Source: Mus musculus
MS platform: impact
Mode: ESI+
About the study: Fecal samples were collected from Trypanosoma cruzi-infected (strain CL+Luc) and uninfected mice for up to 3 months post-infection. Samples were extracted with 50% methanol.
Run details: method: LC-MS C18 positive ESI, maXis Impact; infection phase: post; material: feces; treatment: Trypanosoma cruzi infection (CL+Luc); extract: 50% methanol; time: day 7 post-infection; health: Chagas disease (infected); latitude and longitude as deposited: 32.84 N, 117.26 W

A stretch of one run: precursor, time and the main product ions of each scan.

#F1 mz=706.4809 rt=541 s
706.4719 999
133.0906 817
117.0967 687
175.1360 546
99.0856 457
177.1174 422
703.4534 365
389.2438 351
683.4139 340
703.1255 327
89.0644 325
144.0793 308
157.1265 303
233.1780 291
703.7935 286
681.4449 277
115.0792 275
377.2141 251
670.4607 230
697.4376 220
435.2562 217
563.3766 214

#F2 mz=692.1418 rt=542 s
117.0957 999
175.1360 567
133.0906 518
689.1180 417
563.3759 409
447.2925 406
689.4506 352
505.3307 351
157.1276 298
389.2491 296
688.7797 296
177.1163 276
115.0800 272
144.0824 266
99.0857 262
233.1753 246
621.4073 231
87.0493 228
89.0643 224
349.1871 188
683.4179 186
637.4122 171

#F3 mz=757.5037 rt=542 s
757.5031 999
117.0949 117
175.1369 116
447.2939 77
505.3373 67
389.2551 62
737.4786 58
563.3763 55
157.1252 53
679.4612 50
621.4090 41
409.2720 39
157.1102 39
99.0858 39
467.3069 37
447.2623 36
371.2431 33
233.1762 32
679.4244 31
554.3752 29
115.0787 28
117.0591 28

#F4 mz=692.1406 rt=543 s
117.0953 999
133.0908 607
175.1370 578
177.1154 540
447.2962 463
157.1256 431
99.0842 425
115.0800 367
689.4457 354
688.7803 350
621.4227 327
233.1787 323
689.1182 319
389.2538 310
89.0650 303
505.3333 281
87.0476 254
563.3687 230
623.3976 223
579.3628 218
477.3077 207
535.3479 201

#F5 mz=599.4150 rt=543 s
117.0959 999
505.3320 659
389.2534 522
447.2954 459
596.3910 410
331.2105 404
563.3727 394
595.3687 390
175.1370 384
133.0913 374
177.1160 364
313.2035 305
483.3038 290
233.1810 242
115.0804 229
255.1635 218
371.2463 218
89.0652 206
537.3259 202
425.2675 201
87.0492 197
503.3214 195

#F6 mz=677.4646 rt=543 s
674.4426 999
133.0907 950
117.0958 947
674.7852 791
175.1383 729
674.1115 562
177.1157 516
675.1125 464
233.1790 463
157.1283 457
667.4254 393
87.0487 390
99.0839 383
89.0620 370
639.3920 327
377.2168 313
463.2898 309
609.3915 307
349.1846 302
432.2692 293
115.0802 292
623.3904 278

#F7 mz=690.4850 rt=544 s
117.0956 999
688.7791 999
175.1385 881
133.0895 873
688.4424 732
505.3350 714
447.2975 638
233.1785 620
177.1164 588
115.0803 544
688.1042 536
389.2544 495
87.0494 473
621.4160 426
99.0837 406
89.0645 334
157.1241 322
563.3814 314
623.3956 301
419.2549 300
593.3784 287
291.2168 266

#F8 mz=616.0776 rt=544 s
616.0741 999
505.3318 263
447.2953 230
117.0952 206
389.2492 193
175.1376 192
133.0905 145
563.3698 141
349.1878 130
313.2027 123
581.3530 109
331.2119 91
371.2401 90
89.0650 86
157.1255 84
506.3358 83
465.2725 80
476.3028 78
115.0786 78
523.3040 75
613.0521 68
613.3886 65

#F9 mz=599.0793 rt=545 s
389.2575 999
505.3387 996
447.2935 861
117.0954 738
175.1385 699
596.3898 563
133.0913 533
596.0573 509
425.2613 475
99.0837 468
563.3732 463
595.7195 434
305.1613 432
595.3720 424
233.1808 397
363.2001 382
89.0653 347
421.2425 347
157.1091 340
506.3398 334
537.3253 331
157.1278 329

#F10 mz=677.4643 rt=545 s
117.0960 999
175.1376 936
133.0907 732
674.4455 659
674.1046 574
157.1284 550
447.2969 483
99.0846 471
177.1167 401
463.2859 316
505.3347 312
435.2567 304
621.4190 304
89.0643 303
144.0806 299
115.0807 278
581.3550 271
535.3456 266
623.3928 266
477.3047 263
507.3208 263
389.2486 261

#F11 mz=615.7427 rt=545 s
615.7416 999
447.2903 178
389.2507 164
505.3359 102
117.0947 101
115.0795 95
175.1375 93
418.2569 87
371.2474 79
563.3724 77
313.2029 69
581.3588 59
331.2151 53
407.2246 49
612.9041 48
448.2917 46
612.4042 46
582.3595 41
157.1278 40
476.2971 39
233.1783 38
133.0922 36

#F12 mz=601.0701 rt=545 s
601.0650 999
389.2524 142
447.2943 131
117.0942 115
563.3801 70
305.1613 69
505.3398 63
363.1998 62
157.1107 62
313.1960 61
425.2648 60
421.2393 59
331.2137 57
157.1250 51
454.2832 51
175.1371 50
598.0496 48
595.3642 44
483.3030 41
448.3008 38
371.2482 37
479.2841 37

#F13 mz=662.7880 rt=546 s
117.0946 999
659.7663 909
659.4335 885
133.0915 645
175.1366 550
115.0797 494
177.1159 493
419.2645 434
99.0857 429
660.0983 412
659.6916 370
505.3328 356
447.2851 340
89.0659 336
563.3746 334
621.4125 334
157.1287 319
579.3752 297
651.4274 294
389.2602 285
659.9479 278
623.3953 276

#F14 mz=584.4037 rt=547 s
389.2514 999
447.2924 994
582.3630 764
313.1981 704
117.0962 689
299.1419 600
331.2117 593
133.0895 580
505.3338 568
175.1357 550
582.8708 500
319.1756 469
435.2543 459
403.2476 457
151.0878 426
563.3732 421
233.1803 389
581.7093 358
490.8240 351
387.2382 338
551.3571 338
581.3859 338

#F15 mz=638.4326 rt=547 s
635.0876 999
635.4272 782
87.0493 523
117.0951 420
389.2527 352
175.1363 335
447.2969 263
634.7559 225
635.7557 221
313.2025 211
157.1259 194
133.0892 187
99.0865 184
621.4135 160
505.3296 158
636.0964 154
563.3794 150
396.2276 146
233.1777 141
636.1465 133
617.4171 127
635.1478 121

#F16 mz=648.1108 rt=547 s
645.0919 999
645.4240 604
133.0892 571
117.0954 522
89.0647 472
447.2944 417
175.1375 411
645.7633 390
644.7548 359
505.3384 318
623.4012 306
595.3670 259
233.1776 248
563.3774 247
99.0847 245
493.2985 243
87.0490 240
177.1201 233
389.2474 228
645.4840 223
449.2699 221
313.1991 216

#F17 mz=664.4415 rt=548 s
664.4393 999
117.0961 119
99.0850 95
447.2962 88
389.2495 86
133.0920 80
563.3760 76
175.1367 67
621.4159 58
233.1776 54
505.3400 53
89.0647 51
433.2713 50
87.0485 49
313.2025 46
661.4280 45
177.1158 43
549.3490 43
437.2433 41
157.1267 40
144.0818 39
331.2090 38

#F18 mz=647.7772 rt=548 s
644.7618 999
117.0954 786
175.1375 666
645.0856 662
645.4278 619
447.2918 466
621.4105 435
505.3366 432
389.2552 422
133.0898 384
157.1253 370
115.0799 365
87.0491 342
81.0359 337
645.7551 330
99.0848 307
393.2134 306
89.0634 296
347.2050 269
177.1162 267
563.3737 263
233.1777 254

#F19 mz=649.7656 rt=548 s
649.7651 999
117.0957 144
133.0881 112
447.2941 98
175.1376 84
647.4279 84
647.0760 80
505.3336 70
177.1169 65
233.1780 62
144.0814 57
419.2669 56
389.2475 52
646.7516 50
115.0800 50
89.0642 48
639.3942 47
391.2346 46
99.0848 46
498.3127 39
563.3820 39
405.2444 38

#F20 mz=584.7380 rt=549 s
389.2514 999
581.3820 971
582.3703 928
505.3398 541
447.2997 524
331.2109 515
175.1371 498
117.0966 496
299.1402 458
582.8704 444
581.7155 432
89.0654 427
563.3812 387
313.2004 346
432.7736 268
371.2462 240
582.0433 240
377.2170 235
301.1624 211
519.2603 206
354.0859 202
186.1302 197

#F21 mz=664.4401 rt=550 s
664.4391 999
447.2949 115
117.0959 108
389.2528 106
175.1375 84
505.3375 82
563.3748 76
133.0887 70
621.4213 66
89.0652 59
564.3883 54
611.3619 49
99.0850 45
462.2851 44
553.3247 42
661.4294 42
233.1814 41
491.3069 40
636.4106 39
87.0490 39
433.2631 38
506.3420 38

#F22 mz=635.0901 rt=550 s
635.0886 999
175.1375 151
117.0961 145
632.4092 100
389.2492 91
133.0916 84
505.3340 80
87.0500 77
447.2933 62
233.1784 56
177.1183 55
621.4199 54
313.2025 54
89.0657 50
477.3061 50
632.1498 50
563.3791 47
633.1505 47
391.2304 45
115.0804 44
405.2513 44
633.4111 44

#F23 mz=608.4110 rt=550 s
605.3964 999
605.7355 764
117.0959 638
389.2520 528
505.3367 299
447.2925 274
87.0494 273
606.4021 253
175.1382 252
606.0693 248
563.3833 189
233.1802 155
439.2620 150
565.3228 146
133.0913 142
497.8120 142
157.1297 140
235.1227 135
103.0427 131
371.2420 128
410.2427 128
115.0814 127

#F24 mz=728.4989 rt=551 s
728.4989 999
117.0957 79
505.3346 74
447.2925 72
389.2539 62
563.3775 59
621.4195 50
175.1374 46
157.1262 45
679.4587 40
233.1802 33
186.1281 32
157.1090 26
313.2020 26
564.3806 24
448.2961 23
115.0792 22
331.2101 21
390.2548 21
133.0896 20
99.0855 18
87.0471 15

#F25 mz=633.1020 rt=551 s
117.0960 999
389.2528 812
447.2897 654
630.4184 640
505.3335 586
133.0906 540
630.0790 526
175.1371 481
313.2004 444
563.3717 412
349.1857 382
233.1779 306
99.0856 303
523.3111 292
407.2297 287
621.4183 283
177.1151 274
449.2722 255
629.7476 253
491.3220 252
565.3541 242
157.1253 233

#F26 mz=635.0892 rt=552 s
635.0881 999
389.2526 122
447.2937 113
117.0945 104
505.3350 96
133.0900 90
563.3734 77
632.4047 71
349.1854 68
175.1366 65
632.1556 62
621.4142 61
331.2077 52
87.0493 50
99.0847 49
233.1779 43
371.2371 42
177.1166 40
476.2990 38
380.2437 38
581.3577 33
491.3210 33

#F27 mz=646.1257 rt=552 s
644.4205 999
644.0845 976
447.2951 462
389.2546 442
175.1381 408
117.0959 395
505.3378 317
621.4183 278
563.3762 250
620.0756 230
625.3767 227
643.4127 203
393.2173 203
620.4105 201
567.3380 195
133.0902 191
469.2882 181
506.3426 177
440.2675 173
99.0852 167
115.0793 165
451.2554 164

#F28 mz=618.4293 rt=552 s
117.0960 999
447.2943 882
615.7422 732
389.2510 726
615.4037 656
175.1376 587
616.0716 579
505.3375 472
89.0637 426
133.0897 407
233.1761 383
563.3746 363
541.3489 334
609.3878 334
616.4078 323
506.3398 316
331.2123 307
157.1258 300
595.3720 299
115.0815 283
87.0493 281
99.0831 281

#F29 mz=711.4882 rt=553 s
117.0951 999
133.0905 964
708.4657 949
175.1387 857
708.1296 837
115.0806 710
89.0645 627
157.1269 592
177.1186 488
99.0842 457
707.7928 453
709.4717 447
87.0470 434
708.7966 419
437.2389 416
233.1777 409
709.1361 391
667.4359 365
651.4261 354
447.2836 347
639.3965 331
389.2461 328

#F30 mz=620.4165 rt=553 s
620.4135 999
389.2531 98
447.2967 96
505.3378 94
117.0944 90
175.1363 80
563.3759 62
233.1782 61
305.1583 50
617.7242 49
331.2112 44
363.2039 43
313.2021 42
157.1270 41
617.3944 39
425.2624 39
454.2829 38
133.0894 38
115.0804 36
421.2414 36
595.3669 35
512.3312 34

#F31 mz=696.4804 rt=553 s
117.0958 999
693.7922 965
693.4578 961
694.1264 705
133.0896 659
175.1370 640
157.1268 558
696.4745 466
505.3385 358
694.4483 348
177.1175 310
623.3972 309
87.0484 306
115.0797 301
693.1199 263
99.0837 259
683.4174 256
681.4348 248
463.2831 247
349.1892 243
477.3088 239
667.4155 232

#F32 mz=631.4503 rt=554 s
629.7457 999
629.4096 939
447.2945 580
117.0958 517
505.3356 503
389.2487 491
175.1366 463
563.3785 417
621.4216 327
233.1791 302
349.1915 290
313.2007 261
331.2112 246
581.3516 234
99.0865 227
133.0909 219
605.7383 211
407.2301 208
177.1183 207
506.3310 198
523.3082 193
418.2628 190

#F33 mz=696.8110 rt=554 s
117.0954 999
133.0900 932
693.7869 910
175.1377 693
694.1242 560
693.4547 522
89.0636 482
115.0808 388
177.1151 372
99.0850 365
233.1767 340
505.3310 337
389.2490 323
349.1865 299
144.0803 295
435.2570 294
157.1252 292
419.2664 276
623.4025 270
694.4484 270
493.2959 254
447.2934 243

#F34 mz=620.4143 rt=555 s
620.4142 999
447.2959 137
117.0958 97
505.3365 96
389.2537 94
175.1380 65
371.2442 54
595.3647 46
563.3794 45
483.3089 42
313.1996 41
89.0639 40
425.2664 39
454.2825 37
133.0908 36
396.7427 36
331.2140 35
157.1261 35
409.2704 33
177.1165 31
537.3209 30
396.2406 30

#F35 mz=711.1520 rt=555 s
117.0958 999
707.7939 813
708.1239 762
133.0913 632
175.1360 578
99.0852 577
707.4666 573
177.1170 419
447.2935 412
621.4229 405
708.4648 371
157.1275 355
709.4627 343
144.0812 336
505.3401 319
233.1790 289
389.2505 271
708.7960 270
583.3320 248
709.1432 245
115.0801 242
448.2866 239

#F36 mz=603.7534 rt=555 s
389.2523 999
447.2952 725
117.0952 648
175.1360 566
600.7288 477
505.3337 377
133.0904 355
331.2146 317
87.0492 300
233.1784 292
563.3781 275
601.0643 274
89.0640 269
186.1264 250
377.2196 242
448.3004 232
374.2311 231
403.2467 230
99.0865 222
551.3476 221
435.2605 220
433.2860 218

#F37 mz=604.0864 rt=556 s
389.2521 999
117.0956 936
447.2951 906
505.3360 684
563.3779 521
551.3419 520
175.1373 516
313.2015 465
600.7299 436
377.2162 411
432.2771 399
133.0900 367
461.2950 367
331.2138 350
89.0649 340
99.0858 338
435.2555 333
233.1779 328
115.0784 327
81.0367 317
601.0665 297
506.3386 277

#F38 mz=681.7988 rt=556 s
678.7794 999
117.0955 932
679.4506 805
679.1135 746
133.0900 599
175.1361 500
115.0792 456
389.2515 387
89.0645 364
447.2820 340
87.0490 330
477.3084 306
177.1173 303
99.0855 292
621.4169 265
653.4088 262
678.4265 258
157.1258 247
667.4282 240
679.7830 236
108.0893 233
563.3685 227

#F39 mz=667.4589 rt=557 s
664.4396 999
664.1011 654
117.0960 391
175.1372 387
664.7713 372
87.0485 318
157.1257 312
133.0902 295
665.1110 250
477.3075 180
651.4293 180
233.1807 174
447.2921 168
595.3729 158
579.3727 150
449.2765 148
665.4422 148
507.3195 145
563.3759 144
99.0840 139
535.3444 137
609.3894 137

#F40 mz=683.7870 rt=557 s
683.7857 999
133.0910 90
117.0951 87
175.1375 70
447.2924 60
681.4381 53
505.3245 52
115.0793 50
99.0858 46
637.4122 44
144.0795 44
157.1270 44
389.2522 41
233.1787 39
410.2578 39
433.2701 39
432.2738 38
477.2997 36
563.3771 35
669.4019 35
679.4518 34
607.3983 34

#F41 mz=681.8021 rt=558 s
679.4521 999
117.0959 965
175.1371 846
133.0908 751
678.7787 675
678.4462 534
447.2964 529
679.1190 479
89.0649 465
611.3611 462
115.0800 444
669.4106 402
389.2514 399
505.3305 395
621.4216 361
491.3174 357
177.1187 350
563.3754 342
157.1254 341
87.0497 336
233.1766 322
99.0856 317

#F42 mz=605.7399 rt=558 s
605.7376 999
603.4114 128
505.3377 111
117.0948 109
389.2557 104
447.2963 95
563.3792 80
490.3115 64
87.0498 58
313.1994 56
233.1773 54
151.0882 52
175.1381 52
157.1230 49
133.0894 42
435.2562 40
461.2903 39
403.2528 37
432.7751 36
493.2992 36
186.1276 35
331.2124 35

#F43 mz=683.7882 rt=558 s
683.7870 999
117.0958 132
175.1376 111
447.2945 106
389.2541 96
505.3384 93
563.3788 75
133.0903 65
679.4577 64
115.0789 62
433.2697 59
87.0499 58
233.1788 58
157.1265 58
607.4009 53
621.4113 49
549.3565 48
177.1155 48
578.3714 44
669.4060 44
99.0844 40
313.2039 40

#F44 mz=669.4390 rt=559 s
669.4418 999
117.0953 123
87.0491 90
133.0910 84
505.3353 80
447.2848 74
389.2525 67
563.3758 66
157.1253 63
89.0641 57
667.4116 56
175.1362 56
233.1788 51
463.2912 48
666.4316 47
521.3341 46
432.2724 45
371.2441 45
393.2121 45
666.0948 45
646.4279 42
477.3033 41

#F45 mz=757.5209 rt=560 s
757.5223 999
447.2957 111
117.0954 101
505.3356 99
389.2539 95
563.3773 87
175.1374 87
621.4211 76
679.4617 71
737.5041 57
186.1291 52
157.1256 51
233.1789 50
157.1093 44
215.1503 37
115.0798 33
99.0848 33
313.2019 31
448.3024 29
564.3821 29
438.2914 27
331.2134 26

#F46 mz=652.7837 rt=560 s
649.7670 999
117.0958 654
649.4301 583
650.1072 506
650.4351 445
89.0640 443
175.1373 359
133.0920 323
579.3826 304
505.3377 259
621.4155 258
563.3646 254
115.0806 239
157.1264 239
447.2929 235
463.2930 235
477.3051 235
565.3522 231
507.3181 209
419.2593 202
233.1796 201
405.2483 198

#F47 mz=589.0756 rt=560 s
447.2960 999
586.0460 685
389.2558 675
585.7123 672
117.0951 622
505.3329 582
391.2290 545
175.1374 440
563.3782 402
449.2773 399
233.1788 375
507.3181 361
506.3379 356
99.0855 354
586.3843 340
565.3616 328
313.1985 304
448.2937 285
587.5510 276
157.1278 261
177.1152 250
508.3156 243

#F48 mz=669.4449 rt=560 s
669.4442 999
389.2509 168
505.3350 118
563.3777 116
117.0956 113
447.2926 112
175.1355 96
115.0797 92
87.0495 90
621.4153 81
393.2127 73
133.0908 72
469.2928 68
313.2021 66
157.1256 60
390.2589 55
382.2290 55
625.3809 55
411.2509 51
451.2562 50
144.0834 50
527.3320 50

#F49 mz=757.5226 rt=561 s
757.5220 999
447.2954 104
117.0958 102
505.3371 101
563.3784 96
389.2545 95
621.4191 82
679.4604 80
175.1368 76
737.5032 54
186.1284 53
233.1785 51
157.1257 38
157.1082 35
99.0846 31
331.2137 29
506.3424 28
467.3112 27
680.4650 27
564.3864 27
115.0797 26
525.3527 25

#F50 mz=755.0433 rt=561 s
447.2949 999
175.1371 922
117.0955 907
389.2537 725
505.3394 689
563.3773 640
621.4211 610
233.1786 540
186.1280 482
679.4659 442
737.5042 370
157.1081 310
157.1262 308
115.0798 289
331.2124 286
564.3834 250
448.2991 249
622.4219 238
313.2021 233
506.3443 227
751.8235 194
99.0858 187

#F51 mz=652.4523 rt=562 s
649.4286 999
389.2539 757
447.2952 675
505.3347 589
175.1370 568
117.0957 552
649.7629 477
133.0903 458
563.3773 452
621.4153 446
157.1270 414
649.0927 397
349.1877 385
115.0810 367
648.9345 294
639.3962 292
650.1028 264
233.1784 254
523.3118 247
649.1875 233
448.3016 221
477.3065 215

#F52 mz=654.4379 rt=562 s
654.4362 999
117.0961 116
505.3326 96
389.2525 91
447.2923 84
563.3699 74
133.0908 71
621.4261 67
175.1369 60
157.1271 52
639.3978 47
115.0807 43
581.3522 40
349.1880 40
407.2292 39
418.2580 39
651.7483 38
87.0499 38
651.4104 37
99.0840 36
592.3887 35
371.2386 35

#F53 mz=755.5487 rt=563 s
447.2967 999
117.0955 925
175.1372 787
505.3365 726
389.2550 659
563.3777 632
621.4224 577
679.4611 498
233.1784 460
737.5034 426
157.1262 410
157.1077 395
115.0802 384
186.1279 384
732.1546 257
87.0492 247
564.3810 245
331.2152 242
732.4863 238
313.2021 237
622.4297 207
99.0856 205

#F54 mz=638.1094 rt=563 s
117.0962 999
447.2928 835
635.6675 750
635.4213 699
635.0898 689
634.7615 642
175.1382 599
389.2553 590
505.3378 538
621.4140 511
563.3781 491
635.9158 450
133.0910 382
87.0495 343
157.1288 335
99.0851 313
115.0804 300
313.2040 290
89.0640 275
380.2477 272
438.2861 269
609.3869 257

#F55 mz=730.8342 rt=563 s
117.0960 999
727.4753 919
728.5003 706
729.0037 681
727.8152 635
133.0911 610
99.0852 558
175.1380 550
157.1262 372
115.0792 345
727.1476 342
728.1437 322
233.1788 311
177.1162 291
89.0645 289
87.0490 246
477.3002 237
623.3968 214
651.4276 209
425.2675 207
349.1880 204
695.4535 203

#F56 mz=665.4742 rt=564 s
663.4367 999
663.7687 894
117.0952 239
447.2949 202
389.2532 187
175.1366 154
639.7601 149
87.0492 142
505.3351 141
640.0927 104
621.4176 99
133.0896 98
563.3787 97
393.2083 86
233.1797 83
639.4240 81
99.0844 78
509.2972 77
371.2405 76
331.2128 76
625.3742 75
663.2045 71

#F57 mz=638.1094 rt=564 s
117.0953 999
175.1377 760
389.2542 727
621.4207 698
447.2954 664
505.3394 585
563.3771 578
133.0900 535
635.9146 519
635.0901 497
635.4244 436
635.6626 436
99.0859 376
233.1782 359
363.2023 353
595.3673 347
634.7576 333
396.2467 327
115.0802 319
89.0650 299
636.1732 286
479.2855 270

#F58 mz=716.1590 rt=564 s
117.0960 999
713.1382 840
133.0909 809
712.8037 758
713.4747 699
175.1380 639
99.0847 487
89.0644 469
115.0802 425
712.4688 415
233.1796 397
157.1275 364
177.1168 332
711.4523 328
709.4754 310
87.0487 303
695.4646 270
713.8145 267
419.2659 266
463.2946 244
579.3728 244
712.9781 239

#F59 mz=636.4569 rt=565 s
634.4178 999
447.2956 932
117.0961 793
634.0876 774
505.3354 738
175.1372 718
389.2494 712
634.7524 649
563.3809 606
621.4206 439
133.0916 389
233.1799 379
425.2634 370
157.1274 332
512.3272 326
87.0489 304
421.2458 297
595.3710 290
479.2859 288
396.2460 282
313.2030 275
363.1991 272

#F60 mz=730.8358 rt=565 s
727.4777 999
117.0953 798
175.1370 700
728.4984 680
727.1412 608
727.8069 571
233.1784 519
133.0896 505
729.0037 443
99.0850 356
157.1262 347
728.1505 320
177.1164 289
563.3765 283
115.0800 262
505.3360 262
87.0481 252
665.4468 240
389.2578 215
447.2897 199
637.4155 197
725.4641 195

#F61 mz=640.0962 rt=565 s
640.0950 999
637.6852 141
117.0955 138
637.9372 135
389.2558 132
447.2949 128
505.3352 123
637.4318 108
563.3795 98
621.4203 84
483.3058 75
175.1375 75
133.0907 72
425.2642 63
396.2431 60
595.3688 60
363.2021 54
454.2870 52
89.0656 51
367.2245 50
638.1836 50
448.3009 49

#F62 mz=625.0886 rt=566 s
625.0871 999
447.2970 124
117.0951 107
389.2536 104
505.3355 102
563.3773 63
621.4208 61
175.1369 56
331.2118 54
461.2934 54
133.0909 44
319.1784 43
157.1264 41
622.4110 41
377.2159 40
380.2509 39
490.3161 39
607.4067 36
493.2982 36
551.3414 36
432.2746 35
609.3846 34

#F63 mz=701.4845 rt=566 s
698.4561 999
698.9553 604
699.4543 366
698.1263 189
698.7988 168
133.0905 157
117.0960 144
699.9667 122
99.0857 92
177.1176 91
175.1362 91
87.0489 82
89.0644 77
115.0803 76
233.1771 69
157.1261 68
349.1836 58
447.2929 58
651.4332 57
637.4118 56
695.4572 55
609.3838 53
